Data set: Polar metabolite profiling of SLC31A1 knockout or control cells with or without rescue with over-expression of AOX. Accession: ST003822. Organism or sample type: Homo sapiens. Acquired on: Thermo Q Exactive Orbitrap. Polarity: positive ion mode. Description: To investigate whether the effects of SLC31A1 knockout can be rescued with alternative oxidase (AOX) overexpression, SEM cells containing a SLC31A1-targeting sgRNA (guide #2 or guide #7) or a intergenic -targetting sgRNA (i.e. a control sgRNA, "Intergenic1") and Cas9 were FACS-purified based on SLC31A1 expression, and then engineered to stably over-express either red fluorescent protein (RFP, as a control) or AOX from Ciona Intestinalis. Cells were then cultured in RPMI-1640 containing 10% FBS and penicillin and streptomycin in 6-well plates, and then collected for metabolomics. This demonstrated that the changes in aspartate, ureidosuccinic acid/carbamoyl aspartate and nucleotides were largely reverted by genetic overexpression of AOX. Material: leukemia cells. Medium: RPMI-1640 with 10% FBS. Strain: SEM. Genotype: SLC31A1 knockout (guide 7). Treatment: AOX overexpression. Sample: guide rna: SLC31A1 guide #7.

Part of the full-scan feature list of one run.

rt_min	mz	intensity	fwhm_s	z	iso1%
3.42	322.102	6.3e4	24	-	-
3.42	107.060	6.3e4	35	-	-
3.45	449.980	6.3e4	16	-	-
3.45	800.610	5.2e4	9	-	-
3.45	226.075	5.1e4	12	-	-
3.45	229.064	4.4e4	12	-	-
3.47	375.091	5.8e4	7	-	-
3.47	721.502	5.4e4	44	-	-
3.47	290.269	3.9e4	41	-	-
3.47	80.049	3.5e4	9	-	-
3.50	199.097	3.9e4	19	-	-
3.50	128.143	3.8e4	12	-	-
3.52	449.968	1.6e5	56	-	-
3.52	234.133	1.3e5	53	-	-
3.52	904.585	4.9e4	22	-	-
3.52	295.210	4.1e4	7	-	-
3.52	167.089	3.4e4	12	-	-
3.57	253.082	1.4e5	21	-	-
3.57	242.066	5.9e4	53	-	-
3.57	272.088	5.4e4	16	-	-
3.57	446.222	4.4e4	13	-	-
3.60	133.076	2.5e5	47	-	-
3.60	258.074	2.3e5	63	-	-
3.60	215.066	2.1e5	49	-	-
3.60	232.101	1.1e5	25	-	-
3.60	241.150	8.5e4	21	-	-
3.60	257.185	8.1e4	32	-	-
3.60	90.108	7.3e4	13	-	-
3.60	178.050	4.6e4	31	-	-
3.60	258.061	4.6e4	59	-	-
3.60	169.133	4.1e4	31	-	-
3.60	100.076	2.9e4	9	-	-
3.60	780.581	2.8e4	9	-	-
3.62	257.088	1.7e5	54	-	-
3.62	229.118	1.4e5	28	-	-
3.62	274.092	4.4e4	10	-	-
3.62	277.200	3.3e4	16	-	-
3.62	157.170	3.1e4	10	-	-
3.64	446.002	1.1e5	32	-	-
3.64	160.097	3.7e4	19	-	-
3.64	136.076	3.0e4	10	-	-
3.67	270.061	8.2e4	38	-	-
3.67	159.113	5.3e4	41	-	-
3.67	262.091	2.7e4	31	-	-
3.69	265.062	8.1e4	41	-	-
3.69	150.112	6.5e4	15	-	-
3.69	252.107	5.0e4	13	-	-
3.69	257.112	4.7e4	41	-	-
3.69	175.148	3.1e4	12	-	-
3.69	139.123	2.6e4	21	-	-
3.72	257.091	2.3e5	59	-	-
3.72	154.050	7.6e4	38	-	-
3.72	248.113	3.9e4	54	-	-
3.72	90.547	3.4e4	29	-	-
3.74	179.082	8.5e4	29	-	-
3.74	446.232	4.5e4	28	-	-
3.74	294.116	3.7e4	18	-	-
3.74	681.476	3.5e4	47	-	-
3.74	197.128	2.8e4	7	-	-
3.77	257.063	2.4e5	63	-	-
3.77	341.097	1.9e5	77	-	-
3.77	294.226	3.5e4	28	-	-
3.77	312.117	3.3e4	34	-	-
3.77	72.044	2.7e4	31	-	-
3.79	243.061	9.9e4	62	-	-
3.79	90.108	9.5e4	15	-	-
3.79	268.104	5.3e4	18	-	-
3.79	150.027	5.0e4	16	-	-
3.79	168.123	4.5e4	35	-	-
3.79	90.091	4.0e4	68	-	-
3.79	303.070	3.2e4	10	-	-
3.79	187.060	3.1e4	13	-	-
3.82	270.097	1.2e5	18	-	-
3.82	211.169	3.8e4	97	-	-
3.82	128.143	3.6e4	21	-	-
3.84	151.087	3.1e5	65	-	-
3.84	215.102	2.4e5	69	-	-
3.84	181.090	1.6e5	37	-	-
3.84	269.077	1.3e5	21	-	-
3.84	226.119	8.9e4	60	-	-
3.84	369.108	6.9e4	25	-	-
3.84	413.781	6.3e4	16	-	-
3.84	90.218	5.0e4	28	-	-
3.84	111.493	4.8e4	54	-	-
3.84	335.006	4.4e4	16	-	-
3.84	144.175	3.9e4	56	-	-
3.84	307.113	3.3e4	9	-	-
3.87	449.980	6.1e4	25	-	-
3.87	100.076	5.3e4	25	-	-
3.87	285.054	4.0e4	29	-	-
3.87	422.976	3.0e4	27	-	-
3.89	74.060	3.7e5	16	-	-
3.89	371.314	3.0e4	12	-	-
3.91	148.060	2.0e5	9	-	-
3.91	356.107	5.3e4	52	-	-
3.91	343.091	4.5e4	25	-	-
3.91	352.320	4.4e4	83	-	-
3.91	230.102	4.2e4	43	-	-
3.91	126.074	4.1e4	43	-	-
3.91	172.097	3.9e4	31	-	-
